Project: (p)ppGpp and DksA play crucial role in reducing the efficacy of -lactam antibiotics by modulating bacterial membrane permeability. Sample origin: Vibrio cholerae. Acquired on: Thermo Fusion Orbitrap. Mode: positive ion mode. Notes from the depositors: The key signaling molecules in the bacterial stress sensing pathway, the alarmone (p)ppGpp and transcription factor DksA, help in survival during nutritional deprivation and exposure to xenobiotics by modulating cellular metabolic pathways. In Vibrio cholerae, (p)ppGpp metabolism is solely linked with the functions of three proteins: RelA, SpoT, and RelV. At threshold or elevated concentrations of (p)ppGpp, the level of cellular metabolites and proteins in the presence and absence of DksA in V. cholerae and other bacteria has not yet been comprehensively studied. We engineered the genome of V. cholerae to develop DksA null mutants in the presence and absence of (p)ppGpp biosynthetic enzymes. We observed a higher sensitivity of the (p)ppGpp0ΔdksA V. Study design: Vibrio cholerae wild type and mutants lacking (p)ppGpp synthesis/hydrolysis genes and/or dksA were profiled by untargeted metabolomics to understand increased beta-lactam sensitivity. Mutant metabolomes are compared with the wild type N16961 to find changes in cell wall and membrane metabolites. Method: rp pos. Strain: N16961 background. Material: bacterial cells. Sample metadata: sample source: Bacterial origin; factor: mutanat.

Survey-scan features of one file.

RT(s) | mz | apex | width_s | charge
614 | 517.2798 | 1.7e4 | 7 | -
614 | 532.3584 | 1.3e4 | 14 | -
614 | 737.5157 | 1.2e4 | 57 | -
614 | 527.4029 | 1.1e4 | 11 | -
614 | 738.9900 | 1.1e4 | 11 | -
614 | 434.3609 | 1.1e4 | 7 | -
614 | 366.3731 | 1.0e4 | 12 | -
614 | 392.2878 | 7.8e3 | 12 | -
616 | 207.1743 | 3.4e4 | 39 | -
616 | 529.8806 | 2.6e4 | 14 | -
616 | 303.1957 | 1.0e4 | 9 | -
616 | 552.4964 | 9.9e3 | 39 | -
618 | 285.2425 | 4.1e4 | 14 | -
618 | 740.5354 | 3.3e4 | 43 | -
618 | 150.1125 | 3.3e4 | 119 | -
618 | 507.8676 | 2.4e4 | 12 | 2
618 | 195.1743 | 2.4e4 | 11 | -
618 | 307.2270 | 2.3e4 | 11 | -
618 | 411.0939 | 2.0e4 | 7 | -
618 | 389.1118 | 1.7e4 | 11 | -
618 | 289.2162 | 1.5e4 | 27 | -
618 | 297.0825 | 1.4e4 | 32 | -
618 | 767.5626 | 1.3e4 | 39 | -
618 | 589.5189 | 1.1e4 | 71 | -
618 | 90.0551 | 9.7e3 | 9 | -
618 | 277.2648 | 7.8e3 | 20 | -
619 | 228.1958 | 4.2e4 | 9 | -
619 | 736.5131 | 2.7e4 | 35 | -
619 | 556.5300 | 2.6e4 | 20 | -
619 | 882.5704 | 2.1e4 | 43 | 1
619 | 253.2157 | 1.7e4 | 23 | -
619 | 375.2870 | 1.5e4 | 7 | -
619 | 737.0045 | 9.6e3 | 23 | -
619 | 722.1671 | 9.4e3 | 12 | -
619 | 214.2165 | 8.7e3 | 9 | -
621 | 269.2116 | 2.8e4 | 12 | -
621 | 417.1394 | 2.5e4 | 9 | -
621 | 357.2614 | 1.9e4 | 7 | -
621 | 485.8543 | 1.7e4 | 12 | 2
621 | 488.3321 | 1.7e4 | 11 | -
621 | 313.2348 | 1.3e4 | 12 | -
621 | 510.3456 | 1.3e4 | 12 | 2
621 | 295.2255 | 1.1e4 | 28 | -
621 | 483.3768 | 8.2e3 | 9 | -
621 | 205.1951 | 7.8e3 | 7 | -
623 | 448.2436 | 3.8e4 | 5 | -
623 | 401.1670 | 2.4e4 | 9 | -
623 | 401.2876 | 2.1e4 | 9 | -
623 | 484.3846 | 2.0e4 | 11 | -
623 | 445.3140 | 2.0e4 | 9 | -
623 | 386.7327 | 1.9e4 | 14 | -
623 | 533.3662 | 1.9e4 | 9 | -
623 | 565.5668 | 1.8e4 | 43 | -
623 | 440.3586 | 1.7e4 | 7 | -
623 | 760.4512 | 1.6e4 | 53 | -
623 | 489.3400 | 1.5e4 | 14 | -
623 | 74.0602 | 1.1e4 | 44 | -
623 | 341.2664 | 1.1e4 | 60 | -
623 | 237.2214 | 9.2e3 | 14 | -
623 | 790.4314 | 8.2e3 | 11 | -
625 | 475.2973 | 3.2e4 | 14 | -
625 | 463.8412 | 1.6e4 | 11 | 2
625 | 572.4368 | 1.5e4 | 14 | -
625 | 577.3924 | 1.5e4 | 9 | -
625 | 616.4630 | 1.3e4 | 7 | -
625 | 776.4242 | 1.2e4 | 55 | -
625 | 647.4653 | 1.2e4 | 55 | -
625 | 466.3191 | 1.0e4 | 7 | -
625 | 553.5105 | 9.5e3 | 28 | -
625 | 363.7227 | 8.6e3 | 18 | -
625 | 497.2792 | 8.0e3 | 16 | -
625 | 273.2214 | 7.8e3 | 7 | -
626 | 221.1900 | 4.0e4 | 9 | -
626 | 427.3782 | 4.0e4 | 18 | 1
626 | 428.4100 | 3.0e4 | 7 | -
626 | 395.2405 | 2.7e4 | 16 | -
626 | 651.5671 | 2.6e4 | 28 | 1
626 | 315.1944 | 2.3e4 | 12 | -
626 | 390.2851 | 1.7e4 | 11 | -
628 | 378.7466 | 4.2e4 | 37 | 2
628 | 312.3626 | 3.1e4 | 7 | -
628 | 449.3602 | 2.6e4 | 21 | -
628 | 538.5197 | 2.2e4 | 23 | -
628 | 354.3732 | 2.1e4 | 20 | -
628 | 724.9771 | 1.9e4 | 30 | -
628 | 355.2843 | 1.9e4 | 18 | -
628 | 746.4923 | 1.5e4 | 60 | -
628 | 393.2975 | 1.5e4 | 27 | -
628 | 277.2165 | 1.2e4 | 30 | -
628 | 734.5331 | 1.2e4 | 37 | -
628 | 495.4408 | 1.1e4 | 43 | -
628 | 414.4305 | 1.0e4 | 11 | -
630 | 517.4210 | 2.4e4 | 9 | -
630 | 370.7577 | 2.2e4 | 39 | -
630 | 714.5083 | 1.5e4 | 20 | -
630 | 444.4050 | 1.4e4 | 14 | -
630 | 316.3093 | 1.2e4 | 12 | -
632 | 457.4364 | 4.3e4 | 11 | 1
632 | 429.4051 | 4.1e4 | 11 | -
632 | 281.2476 | 4.0e4 | 9 | -
632 | 245.6157 | 1.8e4 | 12 | -
632 | 263.2370 | 1.6e4 | 7 | -
632 | 465.2976 | 1.5e4 | 7 | -
632 | 422.3030 | 1.4e4 | 7 | -
632 | 471.4157 | 1.2e4 | 7 | -
632 | 612.5566 | 9.6e3 | 68 | -
632 | 421.3291 | 8.6e3 | 12 | -
632 | 392.2876 | 8.5e3 | 20 | -
632 | 199.0941 | 7.0e3 | 23 | -
634 | 395.2768 | 3.9e4 | 11 | -
634 | 286.3105 | 3.1e4 | 7 | -
634 | 287.2007 | 2.7e4 | 12 | -
634 | 337.2350 | 1.8e4 | 11 | -
634 | 267.0327 | 1.3e4 | 107 | -
634 | 281.0484 | 1.1e4 | 105 | -
634 | 365.2659 | 1.1e4 | 7 | -
634 | 681.4828 | 1.0e4 | 27 | -
634 | 202.0331 | 9.3e3 | 71 | -
634 | 240.1652 | 8.5e3 | 12 | -
634 | 450.3635 | 6.8e3 | 11 | -
635 | 441.2976 | 3.9e4 | 11 | 1
635 | 360.3238 | 3.9e4 | 9 | -
635 | 563.2652 | 3.1e4 | 7 | -
635 | 413.2662 | 2.5e4 | 11 | -
635 | 492.8506 | 2.3e4 | 7 | -
635 | 559.5174 | 2.0e4 | 16 | -
635 | 397.2926 | 1.4e4 | 7 | -
635 | 665.4612 | 1.4e4 | 18 | -
635 | 617.5123 | 1.3e4 | 16 | -
635 | 576.4110 | 1.2e4 | 9 | -
635 | 693.5626 | 1.0e4 | 45 | -
635 | 752.5185 | 8.3e3 | 12 | -
635 | 730.5009 | 8.1e3 | 18 | -
635 | 437.1936 | 7.8e3 | 11 | -
635 | 772.6144 | 7.7e3 | 7 | -
635 | 656.5830 | 7.5e3 | 12 | -
635 | 713.4449 | 7.4e3 | 9 | -
637 | 537.5353 | 3.9e4 | 27 | 1
637 | 553.3896 | 3.6e4 | 14 | 1
637 | 558.4628 | 2.3e4 | 11 | -
637 | 523.6009 | 2.2e4 | 36 | -
637 | 316.2847 | 2.0e4 | 9 | -
637 | 528.4988 | 1.5e4 | 12 | -
637 | 245.0508 | 1.4e4 | 142 | -
637 | 353.2661 | 1.3e4 | 9 | -
637 | 723.9981 | 1.3e4 | 27 | -
639 | 505.2536 | 3.9e4 | 7 | -
639 | 575.4896 | 3.8e4 | 9 | 1
639 | 431.1549 | 2.2e4 | 12 | -
639 | 330.2098 | 1.6e4 | 7 | -
639 | 434.2667 | 1.5e4 | 11 | -
639 | 736.5415 | 1.1e4 | 27 | -
641 | 355.2149 | 4.1e4 | 9 | -
641 | 531.4078 | 3.8e4 | 18 | 1
641 | 677.4954 | 2.7e4 | 23 | -
641 | 415.1826 | 2.0e4 | 12 | -
641 | 253.2163 | 1.6e4 | 18 | -
641 | 377.1970 | 1.4e4 | 7 | -
641 | 205.1951 | 1.2e4 | 18 | -
641 | 259.0665 | 1.1e4 | 126 | -
641 | 357.7452 | 9.4e3 | 12 | -
641 | 403.1276 | 9.3e3 | 32 | -
641 | 130.1591 | 8.8e3 | 23 | -
641 | 790.4316 | 8.6e3 | 14 | -
642 | 307.1904 | 3.3e4 | 9 | -
642 | 329.1724 | 2.8e4 | 9 | -
642 | 685.7099 | 1.7e4 | 18 | -
642 | 695.3550 | 1.6e4 | 25 | -
642 | 438.5033 | 1.6e4 | 16 | -
642 | 401.1671 | 1.0e4 | 9 | -
642 | 648.4686 | 6.0e3 | 9 | -
644 | 359.3156 | 3.7e4 | 7 | -
644 | 526.5195 | 3.4e4 | 14 | 1
644 | 179.1430 | 7.9e3 | 20 | -
644 | 104.9634 | 7.3e3 | 21 | -
644 | 141.9586 | 7.3e3 | 7 | -
644 | 140.9525 | 7.2e3 | 20 | -
644 | 722.1667 | 7.2e3 | 16 | -
644 | 223.0637 | 6.7e3 | 11 | -
644 | 285.1912 | 6.4e3 | 14 | -
646 | 372.7168 | 4.0e4 | 18 | 2
646 | 709.4800 | 2.8e4 | 30 | 2
646 | 824.5220 | 1.5e4 | 43 | 1
646 | 314.2771 | 1.1e4 | 9 | -
646 | 151.1118 | 9.7e3 | 12 | -
646 | 690.7337 | 9.1e3 | 25 | -
648 | 303.2320 | 3.9e4 | 12 | -
648 | 319.2844 | 3.5e4 | 11 | -
648 | 704.4581 | 1.9e4 | 16 | 2
648 | 275.2009 | 1.8e4 | 16 | -
648 | 701.4929 | 1.4e4 | 14 | 2
648 | 690.2814 | 1.3e4 | 28 | -
648 | 717.9683 | 1.0e4 | 28 | -
648 | 391.7541 | 7.9e3 | 12 | -
648 | 986.1534 | 7.7e3 | 21 | -
648 | 141.1638 | 7.2e3 | 18 | -
650 | 465.2613 | 4.1e4 | 7 | -
650 | 323.2557 | 2.5e4 | 9 | -
650 | 359.7090 | 2.5e4 | 20 | 2
650 | 688.9866 | 1.8e4 | 18 | -
